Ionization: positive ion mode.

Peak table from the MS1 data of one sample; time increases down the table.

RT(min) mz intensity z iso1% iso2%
13.43 188.976 1.2e1 - - -
13.43 159.964 9.4e0 - - -
13.43 100.754 7.1e0 - - -
13.45 181.925 1.0e1 - - -
13.47 391.287 1.8e1 - - -
13.47 247.877 1.5e1 - - -
13.47 144.964 1.5e1 - - -
13.47 102.089 1.2e1 - - -
13.48 154.969 1.9e1 - - -
13.48 570.449 1.7e1 - - -
13.48 790.599 1.6e1 - - -
13.50 927.230 1.0e1 - - -
13.50 125.968 8.1e0 - - -
13.52 137.962 1.9e1 - - -
13.52 183.921 1.0e1 - - -
13.52 102.967 9.1e0 - - -
13.52 187.979 6.1e0 - - -
13.54 291.888 2.0e1 - - -
13.54 313.903 1.9e1 - - -
13.54 658.509 1.9e1 - - -
13.54 246.880 1.2e1 - - -
13.54 103.958 1.1e1 - - -
13.54 108.908 8.2e0 - - -
13.55 153.128 2.1e1 - - -
13.55 223.988 2.1e1 - - -
13.55 100.218 1.1e1 - - -
13.59 149.933 2.4e1 - - -
13.59 183.960 1.9e1 - - -
13.59 178.991 7.1e0 - - -
13.60 188.971 6.9e0 - - -
13.62 113.015 1.1e1 - - -
13.62 247.877 1.1e1 - - -
13.62 393.814 8.1e0 - - -
13.62 189.930 5.1e0 - - -
13.64 135.972 2.5e1 - - -
13.64 133.928 6.4e0 - - -
13.64 118.969 6.1e0 - - -
13.64 363.818 5.1e0 - - -
13.65 112.519 1.9e1 - - -
13.65 391.274 1.6e1 - - -
13.65 215.889 1.0e1 - - -
13.67 291.882 2.6e1 - - -
13.67 284.909 1.9e1 - - -
13.67 102.087 1.2e1 - - -
13.67 125.962 9.1e0 - - -
13.67 110.016 8.1e0 - - -
13.71 641.489 1.3e1 - - -
13.71 356.388 1.2e1 - - -
13.71 154.965 1.1e1 - - -
13.72 291.892 2.0e1 - - -
13.72 158.962 1.6e1 - - -
13.72 119.958 1.3e1 - - -
13.74 102.127 7.1e0 - - -
13.74 119.963 6.1e0 - - -
13.76 103.962 1.8e1 - - -
13.76 340.361 1.0e1 - - -
13.77 128.955 9.1e0 - - -
13.79 791.578 2.1e1 - - -
13.79 512.416 1.5e1 - - -
13.79 540.436 1.1e1 - - -
13.81 760.571 1.6e1 - - -
13.81 184.927 1.4e1 - - -
13.81 554.439 1.0e1 - - -
13.81 805.600 7.1e0 - - -
13.81 483.399 6.1e0 - - -
13.82 137.965 2.1e1 - - -
13.82 114.958 1.4e1 - - -
13.82 440.357 1.3e1 - - -
13.82 466.412 1.2e1 - - -
13.82 729.542 9.1e0 - - -
13.84 280.267 2.6e1 - - -
13.84 156.989 1.8e1 - - -
13.84 685.523 1.5e1 - - -
13.84 391.280 1.3e1 - - -
13.84 655.272 1.1e1 - - -
13.84 751.511 9.1e0 - - -
13.86 438.377 2.1e1 - - -
13.86 286.906 1.4e1 - - -
13.86 835.600 8.1e0 - - -
13.86 663.442 5.1e0 - - -
13.88 250.863 2.2e1 - - -
13.88 102.507 1.7e1 - - -
13.88 149.023 1.2e1 - - -
13.88 102.011 9.1e0 - - -
13.88 133.929 8.1e0 - - -
13.89 112.516 2.2e1 - - -
13.89 185.921 1.0e1 - - -
13.89 119.961 7.4e0 - - -
13.91 687.561 7.1e0 - - -
13.91 101.360 6.1e0 - - -
13.93 293.886 1.8e1 - - -
13.93 283.257 1.5e1 - - -
13.93 452.398 1.4e1 - - -
13.93 108.905 1.2e1 - - -
13.93 124.959 1.0e1 - - -
13.93 364.337 9.1e0 - - -
13.94 154.968 1.3e1 - - -
13.94 285.909 8.1e0 - - -
13.94 673.552 6.1e0 - - -
13.96 597.454 1.5e1 - - -
